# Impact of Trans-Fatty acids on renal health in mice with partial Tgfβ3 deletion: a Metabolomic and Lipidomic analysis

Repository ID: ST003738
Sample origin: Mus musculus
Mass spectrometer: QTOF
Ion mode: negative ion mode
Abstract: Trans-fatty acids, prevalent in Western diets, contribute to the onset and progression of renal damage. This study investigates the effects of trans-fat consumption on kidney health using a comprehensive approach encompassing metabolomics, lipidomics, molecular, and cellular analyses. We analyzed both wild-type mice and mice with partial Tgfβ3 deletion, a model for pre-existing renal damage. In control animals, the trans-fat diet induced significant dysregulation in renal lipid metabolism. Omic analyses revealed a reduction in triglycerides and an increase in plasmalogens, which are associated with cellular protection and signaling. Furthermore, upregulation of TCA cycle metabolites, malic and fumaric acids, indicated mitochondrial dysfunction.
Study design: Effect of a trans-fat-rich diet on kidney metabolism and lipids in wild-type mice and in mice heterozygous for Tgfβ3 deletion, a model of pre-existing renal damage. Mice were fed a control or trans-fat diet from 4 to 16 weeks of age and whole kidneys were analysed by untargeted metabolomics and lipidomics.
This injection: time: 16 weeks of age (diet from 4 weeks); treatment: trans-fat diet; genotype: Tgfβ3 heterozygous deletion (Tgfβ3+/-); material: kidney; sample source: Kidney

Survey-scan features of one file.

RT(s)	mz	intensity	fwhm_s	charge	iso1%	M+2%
1519	95.953	1.3e3	224	-	-	-
1519	305.916	1.0e3	65	-	-	-
1519	806.979	9.8e2	65	-	-	-
1520	336.868	1.3e3	60	-	-	-
1520	113.941	1.0e3	11	-	-	-
1520	233.937	1.0e3	6	-	-	-
1521	458.865	9.5e2	19	-	-	-
1522	179.013	8.9e2	11	-	-	-
1523	57.951	2.1e3	643	-	-	-
1523	70.999	1.8e3	112	-	-	-
1523	385.981	1.0e3	21	-	-	-
1523	505.802	9.1e2	20	-	-	-
1524	426.968	2.1e3	267	-	-	-
1524	376.927	1.1e3	46	-	-	-
1524	272.959	9.9e2	31	-	-	-
1525	373.954	1.7e3	14	-	-	-
1525	464.877	1.1e3	26	-	-	-
1525	248.888	9.9e2	5	-	-	-
1526	207.921	1.1e3	55	-	-	-
1526	229.916	9.3e2	51	-	-	-
1527	254.933	1.2e3	13	-	-	-
1527	219.965	1.2e3	19	-	-	-
1527	532.018	1.1e3	15	-	-	-
1527	191.000	1.1e3	79	-	-	-
1527	397.227	9.4e2	19	-	-	-
1527	104.996	9.1e2	7	-	-	-
1527	370.002	9.0e2	11	-	-	-
1528	158.939	1.2e3	647	-	-	-
1528	299.934	9.6e2	9	-	-	-
1529	974.934	1.2e3	629	-	-	-
1531	151.894	1.3e3	15	-	-	-
1531	904.964	9.6e2	363	-	-	-
1531	384.863	9.2e2	15	-	-	-
1531	248.937	9.1e2	16	-	-	-
1531	294.885	8.8e2	22	-	-	-
1532	294.953	2.1e3	597	-	-	-
1532	246.936	1.0e3	42	-	-	-
1533	950.945	1.2e3	809	-	-	-
1533	158.000	1.0e3	98	-	-	-
1533	186.979	9.3e2	41	-	-	-
